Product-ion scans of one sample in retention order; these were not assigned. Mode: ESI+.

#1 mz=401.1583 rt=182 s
S [over 50%]: 217.0830 / 315.0882 / 330.1114 / 383.1471 / 401.1541
M [10 to 50%]: 399.2090 / 381.2249 / 247.0980 / 167.0665 / 181.0822 / 305.0772 / 308.0973 / 135.0880 / 234.0990 / 316.0912 / 384.1559 / 331.1160 / 267.0909

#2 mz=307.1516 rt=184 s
S [over 50%]: 307.1497
W [up to 10%]: 211.0763 / 291.1034 / 289.1376 / 262.1011 / 273.1798 / 137.0953 / 196.9843 / 285.0874 / 169.0729 / 291.1531 / 162.1288 / 153.0955 / 263.1060 / 247.0881 / 223.1573 / 141.0952 / 252.1853

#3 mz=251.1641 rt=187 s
S [over 50%]: 251.1667 / 169.1228 / 175.1094
M [10 to 50%]: 233.1520 / 245.0399 / 99.0411 / 190.0958 / 197.1413 / 123.0814 / 181.1228 / 195.0998 / 235.1665 / 249.1494 / 234.1124 / 233.1127 / 173.0926 / 192.0889 / 189.1555

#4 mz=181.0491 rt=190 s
S [over 50%]: 181.0513
M [10 to 50%]: 153.0551 / 171.0631
W [up to 10%]: 163.0730

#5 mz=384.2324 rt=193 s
S [over 50%]: 384.2359 / 133.0871 / 365.2166 / 184.0898 / 382.1617
M [10 to 50%]: 127.0753 / 326.2152 / 209.1536 / 134.0869 / 197.1285 / 357.0191 / 95.0466 / 261.1581 / 237.0372 / 247.1119 / 125.0892 / 235.1142 / 367.2082

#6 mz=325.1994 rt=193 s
S [over 50%]: 137.0588 / 323.1851 / 291.0929 / 181.0550 / 323.1617 / 291.1886 / 289.1044 / 125.0586 / 182.0585 / 99.0435 / 119.0842 / 289.1771 / 193.1518
M [10 to 50%]: 158.0662 / 242.1386 / 135.0771 / 111.0386 / 280.0249

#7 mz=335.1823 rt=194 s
S [over 50%]: 335.1864
M [10 to 50%]: 184.0731 / 317.1676 / 283.1464 / 173.0817 / 93.0714 / 209.1233 / 127.0731 / 185.0799 / 191.0961 / 223.0802 / 149.0602 / 227.1234 / 227.1402 / 307.2068
W [up to 10%]: 183.0934 / 138.0299 / 256.0906

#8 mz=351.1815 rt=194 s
S [over 50%]: 351.1843
M [10 to 50%]: 349.1986 / 333.1829
W [up to 10%]: 129.0534 / 294.1761 / 349.1586 / 233.1399 / 248.1378 / 231.0640 / 301.0850 / 160.1006 / 251.0882 / 237.1088 / 207.0921 / 236.1490 / 293.1648 / 183.1194 / 229.1624

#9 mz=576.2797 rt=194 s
S [over 50%]: 445.1845 / 446.1824 / 233.0809 / 293.1358 / 366.1907
M [10 to 50%]: 363.1770 / 366.1460 / 365.1554 / 181.0446 / 365.1910 / 276.1238 / 387.0887 / 215.0398 / 384.1037 / 237.1506 / 255.1799 / 327.0920 / 184.1653

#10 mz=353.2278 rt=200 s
S [over 50%]: 353.2315 / 351.1790 / 351.2124
M [10 to 50%]: 335.2209 / 333.1699 / 315.1965
W [up to 10%]: 184.0680 / 99.0474 / 189.0931 / 267.0544 / 235.1380 / 152.1072 / 141.1295 / 237.1167 / 257.1429 / 206.1274 / 351.6857 / 147.1150

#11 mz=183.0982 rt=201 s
S [over 50%]: 183.0981
M [10 to 50%]: 115.0576 / 125.0584 / 161.0972 / 165.0717 / 113.9620 / 137.0539 / 165.0459 / 179.0178

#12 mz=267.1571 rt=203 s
S [over 50%]: 267.1550
M [10 to 50%]: 249.1486 / 256.1301
W [up to 10%]: 108.0892 / 227.1984 / 237.2233 / 226.0804 / 154.0774 / 177.1302 / 109.0667 / 117.0927 / 192.1125 / 101.0600 / 125.0927 / 146.0411 / 238.1896 / 179.0979 / 195.0977

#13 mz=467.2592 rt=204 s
S [over 50%]: 467.2601
M [10 to 50%]: 465.2550 / 185.0786 / 309.1735 / 314.1089 / 303.1295 / 302.0881 / 447.2152 / 267.0928 / 429.2388 / 268.1561 / 103.0379
W [up to 10%]: 177.1111 / 451.2149 / 99.0427 / 133.0907 / 421.2628 / 170.0637

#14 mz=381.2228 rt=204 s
S [over 50%]: 381.2244
M [10 to 50%]: 379.2090 / 379.1721 / 311.1968
W [up to 10%]: 273.0969 / 205.0824 / 165.0856 / 365.2260 / 95.0441 / 293.1702 / 247.0959 / 175.0826 / 363.2629 / 181.1177 / 169.1192 / 361.2036 / 107.0836 / 87.0414

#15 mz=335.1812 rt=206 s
S [over 50%]: 335.1826
M [10 to 50%]: 181.0505
W [up to 10%]: 333.1682 / 149.0626 / 167.0694 / 175.0346 / 333.2149 / 273.1649 / 110.0733 / 145.0898 / 227.1409 / 171.1242 / 299.2040 / 173.1231 / 158.0833 / 316.1775 / 109.0650 / 89.0578

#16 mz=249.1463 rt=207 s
S [over 50%]: 249.1444
M [10 to 50%]: 175.1645 / 179.0688 / 233.1565 / 113.0632 / 96.0497 / 247.1352
W [up to 10%]: 107.0523 / 230.1525 / 149.0333 / 189.0530

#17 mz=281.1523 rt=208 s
S [over 50%]: 281.1499
M [10 to 50%]: 187.1116 / 107.0487 / 133.0617 / 173.0899 / 265.1461
W [up to 10%]: 279.1500 / 279.2440 / 237.2274 / 117.0748 / 169.0684 / 116.0615 / 145.0630 / 213.0823 / 245.1209 / 161.0562 / 167.1082 / 194.0759

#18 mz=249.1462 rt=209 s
S [over 50%]: 249.1454
M [10 to 50%]: 214.1249
W [up to 10%]: 231.2046 / 213.0439 / 207.1453 / 187.0019 / 141.1306 / 231.0975 / 165.1265

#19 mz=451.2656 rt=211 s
S [over 50%]: 451.2672
M [10 to 50%]: 449.2469 / 449.2068 / 249.1520 / 139.0504 / 219.0671 / 207.1417
W [up to 10%]: 335.1535 / 145.0640 / 175.1171 / 231.1038 / 277.1429 / 195.0627 / 269.1146 / 284.0891 / 391.2106 / 431.2024 / 309.1635

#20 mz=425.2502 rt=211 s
S [over 50%]: 425.2457 / 423.2318 / 351.2116 / 423.1953
M [10 to 50%]: 305.1838 / 99.0422 / 407.2447 / 365.2294 / 225.1039 / 195.0823 / 225.1220 / 367.2119 / 309.1881 / 191.0628 / 211.0986 / 408.1581 / 275.0876 / 135.0826

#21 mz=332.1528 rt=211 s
S [over 50%]: 167.0726 / 113.0560 / 107.0636 / 137.0486 / 276.1995 / 189.0896 / 162.1116 / 252.1670 / 217.0318
M [10 to 50%]: 274.1876 / 227.1295 / 293.0759 / 208.1459 / 294.2139 / 270.2503 / 149.0575 / 235.1440 / 174.0687

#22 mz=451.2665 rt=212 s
S [over 50%]: 451.2656
M [10 to 50%]: 449.2505 / 449.2055
W [up to 10%]: 261.0623 / 169.0483 / 335.1796 / 171.1072 / 195.1081 / 225.1134 / 272.1813 / 335.1455 / 433.2527 / 113.0614 / 169.0817 / 191.0790 / 245.1338 / 193.0822 / 311.2033

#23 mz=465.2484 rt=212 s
S [over 50%]: 447.2327 / 463.2697 / 463.2321 / 463.1906 / 252.1190 / 409.2328 / 261.1725 / 407.2061 / 429.2422 / 121.0314 / 251.1195 / 179.1050
M [10 to 50%]: 177.1173 / 345.1624 / 244.1396 / 195.0961 / 349.2053 / 427.2725

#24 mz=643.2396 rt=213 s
S [over 50%]: 643.2457 / 295.0865 / 247.0903 / 235.0960 / 385.1313 / 297.1171 / 167.0867 / 263.1722
M [10 to 50%]: 181.0473 / 307.1579 / 625.2309 / 367.2109 / 125.0564 / 375.7448 / 125.0967 / 322.1814 / 397.2310 / 207.0645

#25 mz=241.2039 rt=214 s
S [over 50%]: 241.2031 / 200.1593
M [10 to 50%]: 154.1204 / 125.0944 / 123.1143 / 153.0700 / 223.2069 / 153.1214 / 205.0872 / 156.0800 / 136.1125 / 228.1646 / 140.1396 / 208.1686

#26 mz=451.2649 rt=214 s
S [over 50%]: 451.2654
M [10 to 50%]: 449.2484 / 307.1931 / 267.1508
W [up to 10%]: 414.2581 / 159.0780 / 405.2181 / 406.2109 / 116.0462 / 235.0972 / 251.1204 / 305.0989 / 246.1492 / 143.1110 / 265.1481 / 313.1591 / 123.0768 / 326.1669

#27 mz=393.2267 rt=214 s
S [over 50%]: 391.2126 / 393.2218
M [10 to 50%]: 377.1890 / 377.2726 / 375.2400 / 391.1571 / 137.0966 / 111.0794 / 334.1689 / 199.1282 / 391.2513 / 211.1340 / 203.1466 / 177.1118 / 374.1373 / 272.1781 / 331.2219 / 191.1512

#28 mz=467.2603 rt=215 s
S [over 50%]: 467.2588 / 465.2430
M [10 to 50%]: 449.2296 / 240.1597
W [up to 10%]: 165.0929 / 253.1107 / 325.1684 / 251.0897 / 251.1202 / 419.2419 / 95.0855 / 177.1174 / 183.1094 / 293.1324 / 447.2477 / 349.2177 / 373.2285 / 131.0310

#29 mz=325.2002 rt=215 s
S [over 50%]: 167.0843 / 323.1872 / 308.2013 / 181.0487 / 247.2291 / 89.0599 / 251.0678 / 165.0919 / 107.0821 / 159.1196 / 209.1172 / 121.1049 / 273.1795 / 167.1044 / 178.0912 / 177.1676 / 197.1313 / 202.0800

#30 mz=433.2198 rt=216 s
S [over 50%]: 433.2149 / 307.1690 / 245.1353
M [10 to 50%]: 184.0746 / 344.1747 / 361.1722 / 355.0743 / 147.1130 / 229.0843 / 237.0944 / 168.0854 / 190.1254 / 187.1131 / 167.0735 / 130.0477 / 109.1014 / 177.1285 / 181.1012

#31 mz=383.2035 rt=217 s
S [over 50%]: 383.2082
M [10 to 50%]: 123.0409 / 381.1872 / 351.1180 / 363.2205 / 163.0376 / 381.2231 / 279.1487 / 219.1456 / 114.0647 / 283.1511 / 207.0954 / 335.1716 / 163.1071 / 381.2659 / 125.0981 / 151.0798 / 309.1404

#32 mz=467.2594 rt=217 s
S [over 50%]: 467.2606 / 465.2509
M [10 to 50%]: 265.1396 / 309.1689
W [up to 10%]: 351.1814 / 449.2542 / 325.1640 / 167.1028 / 149.0614 / 251.1184 / 252.1288 / 351.2175 / 156.0762 / 210.1538 / 403.2588 / 207.1012 / 211.0967 / 292.2272

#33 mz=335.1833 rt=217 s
S [over 50%]: 335.1797
M [10 to 50%]: 131.1192 / 333.2018 / 176.0736 / 167.0718 / 95.0894
W [up to 10%]: 171.1056 / 288.1931 / 277.1771 / 319.1811 / 119.0835 / 204.1167 / 288.0663 / 154.1197 / 309.3061 / 160.9922 / 245.1808 / 298.2011

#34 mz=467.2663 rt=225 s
S [over 50%]: 467.2668 / 465.2446
M [10 to 50%]: 449.2540
W [up to 10%]: 409.2302 / 140.0699 / 169.1091 / 211.1432 / 103.0405 / 433.3048 / 207.1001 / 263.1277 / 225.1117 / 419.2387 / 161.0678 / 433.2295 / 451.2610 / 183.0515 / 127.0769

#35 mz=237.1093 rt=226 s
S [over 50%]: 237.1111
M [10 to 50%]: 220.1250

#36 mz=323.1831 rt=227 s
S [over 50%]: 323.1861
M [10 to 50%]: 165.0917 / 321.1690 / 109.0631 / 135.0749 / 249.1178 / 273.1327 / 105.0716 / 243.1374
W [up to 10%]: 99.0805 / 304.2030 / 223.1273 / 305.2128 / 154.1302 / 291.1259 / 193.0793 / 287.1185 / 165.1632

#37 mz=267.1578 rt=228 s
S [over 50%]: 267.1539
M [10 to 50%]: 163.1099 / 142.0914 / 183.1030 / 166.0959 / 111.1162 / 125.0943 / 137.0594 / 249.1442 / 207.1452 / 107.0518 / 155.1095 / 237.1093 / 167.1404 / 231.1044 / 121.0935
W [up to 10%]: 115.0728 / 222.0726

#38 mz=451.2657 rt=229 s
S [over 50%]: 451.2641
M [10 to 50%]: 449.2561 / 449.2198 / 251.1263 / 184.0755
W [up to 10%]: 237.1031 / 355.1902 / 431.2402 / 249.1043 / 299.0956 / 351.1722 / 435.2473 / 143.0863 / 381.0995 / 294.1792 / 386.2414 / 273.1609 / 302.1143

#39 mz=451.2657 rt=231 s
S [over 50%]: 451.2625 / 449.2473
M [10 to 50%]: 433.2523
W [up to 10%]: 267.0819 / 127.0394 / 185.0781 / 245.1286 / 232.1218 / 251.1260 / 163.0708 / 297.1506 / 177.0859 / 191.1110 / 204.1037 / 279.1228 / 405.1807 / 177.1158 / 325.2125

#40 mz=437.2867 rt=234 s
S [over 50%]: 437.2861
M [10 to 50%]: 435.2666 / 435.2324 / 419.2797
W [up to 10%]: 435.1972 / 373.1240 / 279.1636 / 177.1135 / 209.1260 / 235.0900 / 133.0836 / 347.1754 / 434.2473 / 159.1134 / 375.2290 / 429.1780 / 198.1380 / 174.9658

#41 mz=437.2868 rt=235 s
S [over 50%]: 437.2847
M [10 to 50%]: 435.2415
W [up to 10%]: 419.2683 / 237.1060 / 420.2868 / 209.0773 / 419.2021 / 343.2210 / 251.1237 / 183.1046 / 91.0536 / 107.0870 / 391.2025 / 251.1576 / 217.1230 / 348.1841 / 125.0994 / 271.1413

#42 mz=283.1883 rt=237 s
S [over 50%]: 283.1878
M [10 to 50%]: 97.0657 / 173.1303 / 221.1995 / 265.1845 / 209.1586 / 266.1895 / 166.1217 / 183.1115 / 225.2256 / 195.1340 / 281.1746 / 107.0848 / 225.1510 / 111.0768 / 264.1729 / 253.1153 / 191.1496

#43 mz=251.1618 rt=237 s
S [over 50%]: 251.1604
W [up to 10%]: 215.1396 / 249.0990 / 233.1436 / 204.1340 / 142.0923 / 125.0937 / 233.0863 / 169.1206 / 163.1133 / 189.1534 / 234.1436 / 159.0849 / 207.0607 / 169.0843 / 193.1261 / 105.0662

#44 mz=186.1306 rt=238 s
S [over 50%]: 163.1134 / 186.1308
M [10 to 50%]: 170.0605 / 115.0599 / 109.1050 / 91.0550 / 128.9505 / 181.1270 / 169.0852
W [up to 10%]: 168.1491

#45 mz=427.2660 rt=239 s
S [over 50%]: 427.2635
M [10 to 50%]: 177.0498 / 227.1275 / 85.0285 / 105.0709 / 310.1194 / 184.1049 / 162.0663
W [up to 10%]: 241.1649 / 425.2206 / 183.1370 / 243.1257 / 183.0629 / 172.1338 / 228.1601 / 173.1203 / 253.1721 / 337.0984

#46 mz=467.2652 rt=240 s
S [over 50%]: 467.2685
M [10 to 50%]: 449.2650 / 251.1250 / 465.2440 / 265.1443 / 121.0396
W [up to 10%]: 293.1394 / 123.0419 / 309.1659 / 195.0954 / 252.1277 / 167.0733 / 447.2460 / 191.0726 / 303.1005 / 464.2699 / 361.7341 / 151.0872

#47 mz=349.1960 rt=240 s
S [over 50%]: 347.1819 / 191.0995 / 293.2101 / 190.0946 / 159.1006 / 293.1709 / 333.1977 / 331.1898 / 167.1050
M [10 to 50%]: 107.0861 / 189.0883 / 347.3224 / 233.1313 / 165.0942 / 244.1326 / 99.0415 / 249.1069 / 202.1218

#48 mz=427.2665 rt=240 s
S [over 50%]: 427.2654
M [10 to 50%]: 293.1771
W [up to 10%]: 109.0614 / 123.0831 / 151.0780 / 393.2311 / 150.0753 / 125.0940 / 143.1088 / 172.1299 / 221.0780 / 173.1048 / 203.1110 / 319.2018 / 137.0947 / 97.0615 / 176.1150 / 191.0740

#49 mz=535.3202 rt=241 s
S [over 50%]: 535.3247
M [10 to 50%]: 533.2832 / 210.1144 / 319.1890 / 532.2602 / 176.1021 / 305.1722 / 519.3174 / 264.0667 / 277.1585 / 204.1015 / 227.0786 / 125.0961 / 135.0794 / 431.2857 / 181.0852 / 125.0609 / 401.2248

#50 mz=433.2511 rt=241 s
S [over 50%]: 431.2460 / 248.1367 / 415.2389 / 244.1250 / 431.2037 / 163.0766
M [10 to 50%]: 219.1046 / 331.2331 / 104.0730 / 315.1588 / 233.0850 / 151.0807 / 121.0387 / 173.1250 / 139.0591 / 417.2327 / 195.1012 / 281.1826

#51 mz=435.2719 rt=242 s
S [over 50%]: 435.2678
M [10 to 50%]: 433.2520
W [up to 10%]: 335.1802 / 418.2641 / 433.2190 / 209.0744 / 277.1866 / 377.2354 / 319.1502 / 299.0876 / 419.2273 / 237.1156 / 278.1900 / 417.2461 / 131.0872 / 93.0688 / 401.2413 / 161.1319

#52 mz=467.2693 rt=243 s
S [over 50%]: 467.2688
M [10 to 50%]: 449.2639 / 251.1244 / 465.2561
W [up to 10%]: 121.0385 / 193.1201 / 450.2878 / 450.2689 / 291.1526 / 139.0507 / 431.2765 / 265.1411 / 349.1917 / 293.1346 / 194.1635 / 393.2303 / 247.1400 / 249.1514

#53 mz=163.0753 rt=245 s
S [over 50%]: 163.0732
M [10 to 50%]: 105.0307 / 161.0421 / 131.0474 / 132.0513 / 95.0815

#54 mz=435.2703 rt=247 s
S [over 50%]: 435.2686
M [10 to 50%]: 433.2565
W [up to 10%]: 177.1061 / 377.1948 / 209.0833 / 319.1491 / 335.1850 / 401.1978 / 196.0689 / 178.0642 / 226.0837 / 327.1725 / 189.1616 / 293.1680 / 252.0862 / 294.1289 / 417.2592 / 188.1098

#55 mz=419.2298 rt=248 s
S [over 50%]: 401.2169 / 191.0694 / 261.1090 / 231.1237
M [10 to 50%]: 181.0484 / 387.2313 / 417.1755 / 121.0623 / 213.1078 / 245.1456 / 195.1036 / 161.0580 / 170.1247 / 383.1570 / 237.0827 / 165.0726 / 315.0722 / 417.2361

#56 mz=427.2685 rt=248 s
S [over 50%]: 425.2594 / 191.1426 / 191.0670 / 211.0957 / 217.1445 / 425.2199 / 93.0305 / 91.0529 / 163.1088
M [10 to 50%]: 179.1050 / 168.0547 / 305.2135 / 395.2781 / 126.1240 / 165.1270 / 192.0835 / 393.2381 / 391.2105

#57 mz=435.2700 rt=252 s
S [over 50%]: 435.2694
W [up to 10%]: 417.2534 / 433.2155 / 239.1688 / 153.0896 / 335.1753 / 418.2453 / 178.1291 / 433.2487 / 391.2150 / 336.1537 / 184.0767 / 213.1719 / 123.0458 / 135.1185 / 159.1222 / 291.1984 / 183.1010

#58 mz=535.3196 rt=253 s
S [over 50%]: 535.3187
M [10 to 50%]: 533.3035 / 133.0841 / 325.0971 / 419.2394 / 164.0439
W [up to 10%]: 462.2703 / 533.2375 / 363.1434 / 498.2856 / 283.0920 / 347.1803 / 518.3029 / 192.1441 / 193.1375 / 351.2130 / 267.1535 / 491.1989

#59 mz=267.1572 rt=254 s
S [over 50%]: 267.1560
M [10 to 50%]: 249.1518 / 170.1040 / 233.1962 / 231.1392 / 191.1098 / 209.1109
W [up to 10%]: 248.1325 / 105.0704 / 115.0724 / 251.1717 / 81.0688 / 233.1483 / 97.0634 / 215.1905 / 123.1111 / 222.1562 / 233.2231

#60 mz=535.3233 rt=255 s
S [over 50%]: 535.3234
M [10 to 50%]: 533.3001 / 532.3093 / 251.1284 / 419.2365 / 263.1216 / 516.3069 / 208.1018
W [up to 10%]: 209.0246 / 256.1157 / 307.1511 / 167.0664 / 131.0681 / 517.3051 / 355.1291 / 281.1203 / 477.2905 / 377.1964

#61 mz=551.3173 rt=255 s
S [over 50%]: 549.3069
M [10 to 50%]: 184.0716 / 181.0491 / 335.1897 / 183.1381 / 335.1384 / 165.1258 / 549.3891 / 225.0989 / 342.1788 / 533.3027 / 289.1767 / 521.1777 / 501.2707 / 150.0655 / 337.1021 / 351.2123 / 401.1319

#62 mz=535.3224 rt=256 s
S [over 50%]: 535.3246
M [10 to 50%]: 533.3104 / 477.2630
W [up to 10%]: 499.3054 / 317.1696 / 377.2063 / 419.2412 / 519.3360 / 133.0865 / 519.3091 / 210.0827 / 143.1052 / 213.1140 / 225.1644 / 517.3260 / 335.1320 / 459.2636 / 518.3067

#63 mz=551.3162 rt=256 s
S [over 50%]: 551.3141 / 549.3041
M [10 to 50%]: 337.1101 / 101.0618 / 207.0672 / 549.2073 / 411.2366 / 337.1856 / 548.2897 / 335.1857 / 531.3002 / 279.1602 / 184.0746 / 461.2754 / 184.1156 / 183.0619 / 515.2688 / 177.0557

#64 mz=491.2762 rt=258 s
S [over 50%]: 245.1370 / 489.2612
M [10 to 50%]: 415.2303 / 471.2630 / 475.2466 / 472.2766 / 301.1609 / 227.1236 / 239.1260 / 227.1453 / 455.2757 / 335.1851 / 371.2159 / 377.1869 / 457.2496 / 455.3584 / 233.0876 / 135.1218

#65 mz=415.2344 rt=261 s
S [over 50%]: 415.2324
M [10 to 50%]: 413.2129 / 227.1243 / 189.1137 / 397.2564 / 397.2141 / 387.1429
W [up to 10%]: 353.2256 / 121.1029 / 181.0449 / 209.0794 / 167.0744 / 171.1051 / 267.1501 / 221.1558 / 361.2689 / 225.1499 / 235.1064

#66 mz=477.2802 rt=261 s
S [over 50%]: 475.2690 / 477.2794
M [10 to 50%]: 211.1368 / 205.1208 / 165.0967 / 199.1546 / 321.2395 / 278.2049 / 457.2386 / 335.1812 / 155.0915 / 179.0708 / 289.1803 / 325.2117 / 459.2703 / 183.1045 / 433.2592
W [up to 10%]: 253.0875

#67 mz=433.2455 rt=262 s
S [over 50%]: 415.2309 / 227.1288
M [10 to 50%]: 416.2398 / 189.1118 / 241.1454 / 245.1373 / 209.0824 / 397.2366 / 155.0788 / 155.1140 / 109.1017 / 229.1635 / 396.2857 / 417.2094 / 109.0625 / 298.2704 / 99.0438 / 275.1576

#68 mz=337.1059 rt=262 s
S [over 50%]: 335.2217
M [10 to 50%]: 223.1382 / 335.1725 / 97.0637 / 317.2466 / 319.2193 / 205.1249 / 211.0969 / 153.0985 / 166.1218 / 149.0923 / 190.1096 / 196.1005 / 201.1601 / 163.1085 / 139.1170 / 293.2825 / 149.1310

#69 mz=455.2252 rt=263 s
S [over 50%]: 455.2308
M [10 to 50%]: 453.2747 / 183.1024 / 453.2048 / 267.1228 / 453.2372 / 415.7214 / 109.0681 / 133.1055 / 237.1401 / 79.0561 / 95.0482 / 209.1209 / 169.1237 / 373.2151 / 355.1797 / 241.0553 / 248.1206

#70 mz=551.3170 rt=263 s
S [over 50%]: 549.2919 / 551.3251
M [10 to 50%]: 549.3397 / 293.1833 / 335.1903 / 435.2272 / 225.1116 / 521.9687 / 310.1195 / 549.3832 / 531.2958 / 191.1133 / 302.6742 / 186.0765 / 158.1577 / 205.0920 / 507.3786 / 390.1889

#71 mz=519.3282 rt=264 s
S [over 50%]: 519.3221
M [10 to 50%]: 517.2642 / 317.1754 / 304.1835 / 259.0988 / 517.2967 / 117.0928 / 230.1618 / 444.2391 / 441.2506 / 228.1746 / 133.0633 / 267.1660 / 235.0683 / 319.1759 / 441.2296 / 245.1357 / 362.0944

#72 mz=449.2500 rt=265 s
S [over 50%]: 449.2512
M [10 to 50%]: 447.2325 / 353.1845 / 156.0805 / 309.1661 / 177.0566 / 415.2440 / 167.1079 / 349.1913 / 447.2670
W [up to 10%]: 351.2059 / 243.1495 / 83.0617 / 294.0909 / 193.1223 / 93.0738 / 139.1128 / 265.1410

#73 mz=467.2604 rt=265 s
S [over 50%]: 467.2613 / 465.2599
M [10 to 50%]: 447.2498 / 99.0458 / 127.0776 / 166.0954 / 448.2558 / 331.1872 / 211.1371 / 304.0876 / 465.3156 / 123.0396 / 211.0889 / 225.1064 / 124.0478 / 283.1602 / 367.1634 / 252.1262

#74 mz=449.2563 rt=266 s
S [over 50%]: 449.2537
M [10 to 50%]: 447.2357 / 139.0485 / 447.2783 / 211.1272 / 249.1456 / 433.2575 / 377.2238
W [up to 10%]: 183.0995 / 307.1464 / 432.2611 / 99.0442 / 143.0701 / 251.1205 / 119.0849 / 367.1786 / 447.1904 / 389.1820

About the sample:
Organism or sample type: Homo sapiens
Acquired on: maXis
Preparation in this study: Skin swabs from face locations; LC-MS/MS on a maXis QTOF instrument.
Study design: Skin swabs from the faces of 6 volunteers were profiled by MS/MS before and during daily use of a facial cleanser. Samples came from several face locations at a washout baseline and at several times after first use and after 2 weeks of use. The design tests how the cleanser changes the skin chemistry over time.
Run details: time: day 1, 8 hours after first use; treatment: Colgate facial cleanser; material: facial skin swab
Data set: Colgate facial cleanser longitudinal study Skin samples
